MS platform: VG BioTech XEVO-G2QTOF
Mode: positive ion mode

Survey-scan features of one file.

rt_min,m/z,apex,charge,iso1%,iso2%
2.11,185.023,2.3e2,-,-,-
2.11,137.082,8.7e1,-,-,-
2.63,158.960,5.7e2,-,-,-
3.15,556.366,4.6e2,-,-,-
3.15,471.175,2.1e2,-,-,-
3.15,109.102,1.3e2,-,-,-
3.66,560.304,5.0e2,-,-,-
3.66,158.989,1.6e2,-,-,-
3.66,107.051,1.5e2,-,-,-
4.18,102.128,3.4e2,-,-,-
4.18,199.992,2.2e2,-,-,-
4.18,136.023,1.9e2,-,-,-
4.18,512.286,1.8e2,-,-,-
4.18,190.964,1.7e2,-,-,-
4.18,130.033,6.5e1,-,-,-
4.70,98.512,2.2e2,-,-,-
4.70,555.268,1.4e2,-,-,-
4.70,1139.572,1.2e2,-,-,-
4.70,1160.456,9.6e1,-,-,-
5.22,1114.580,8.3e2,-,-,-
5.22,89.508,6.8e2,-,-,-
5.74,442.167,2.2e2,-,-,-
5.74,223.062,1.7e2,-,-,-
5.74,111.985,1.5e2,-,-,-
5.74,448.219,1.2e2,-,-,-
5.74,338.202,1.1e2,-,-,-
5.74,602.201,1.1e2,-,-,-
6.26,110.021,8.6e2,-,-,-
6.26,1168.451,2.8e2,-,-,-
6.26,158.007,2.3e2,-,-,-
6.26,185.028,1.6e2,-,-,-
6.26,139.114,8.6e1,-,-,-
6.78,116.072,6.1e2,-,-,-
6.78,283.105,2.5e2,-,-,-
7.29,444.200,4.3e2,-,-,-
7.29,89.506,3.3e2,-,-,-
7.29,580.263,2.2e2,-,-,-
7.29,556.377,1.7e2,-,-,-
7.29,493.266,1.7e2,-,-,-
7.29,222.098,1.4e2,-,-,-
7.29,198.007,1.0e2,-,-,-
7.29,471.185,1.0e2,-,-,-
7.81,158.964,5.0e2,-,-,-
7.81,428.184,4.2e2,-,-,-
7.81,113.016,2.9e2,-,-,-
7.81,442.180,2.7e2,-,-,-
7.81,584.295,1.1e2,-,-,-
8.33,560.288,5.6e2,-,-,-
8.33,1164.486,3.7e2,-,-,-
8.33,1133.560,3.0e2,-,-,-
8.33,226.058,2.7e2,-,-,-
8.33,179.996,2.2e2,-,-,-
8.33,190.957,2.0e2,-,-,-
8.33,182.968,1.9e2,-,-,-
8.33,178.110,1.8e2,-,-,-
8.33,109.023,7.1e1,-,-,-
8.85,602.266,7.1e2,-,-,-
8.85,612.196,5.6e2,-,-,-
8.85,1134.537,4.1e2,-,-,-
8.85,154.996,3.0e2,-,-,-
8.85,112.520,3.0e2,-,-,-
8.85,1150.476,2.9e2,-,-,-
8.85,281.173,2.3e2,-,-,-
8.85,481.095,2.1e2,-,-,-
8.85,1115.530,1.9e2,-,-,-
8.85,613.314,1.8e2,-,-,-
8.85,454.177,1.2e2,-,-,-
9.37,112.019,1.1e3,-,-,-
9.37,171.144,3.2e2,-,-,-
9.37,602.292,2.0e2,-,-,-
9.37,1169.446,1.6e2,-,-,-
9.37,176.972,1.4e2,-,-,-
9.37,467.186,9.0e1,-,-,-
9.37,183.963,6.0e1,-,-,-
9.89,511.284,7.6e2,-,-,-
9.89,90.507,4.8e2,-,-,-
9.89,612.211,4.6e2,-,-,-
9.89,651.209,3.1e2,-,-,-
9.89,159.969,2.2e2,-,-,-
9.89,201.002,1.9e2,-,-,-
9.89,645.183,1.6e2,-,-,-
9.89,596.235,1.3e2,-,-,-
9.89,178.099,1.0e2,-,-,-
9.89,647.167,9.7e1,-,-,-
9.89,191.179,7.5e1,-,-,-
10.41,111.021,3.3e3,-,-,-
10.41,111.522,3.0e2,-,-,-
10.41,91.504,2.2e2,-,-,-
10.41,453.120,1.9e2,-,-,-
10.41,137.080,1.7e2,-,-,-
10.41,400.194,1.1e2,-,-,-
11.44,165.993,3.1e2,-,-,-
11.44,144.983,2.8e2,-,-,-
11.44,195.997,2.3e2,-,-,-
11.44,207.021,2.2e2,-,-,-
11.44,555.267,1.7e2,-,-,-
11.96,199.989,4.0e2,-,-,-
11.96,165.987,2.9e2,-,-,-
11.96,482.138,2.2e2,-,-,-
11.96,172.957,1.4e2,-,-,-
11.96,123.118,9.7e1,-,-,-
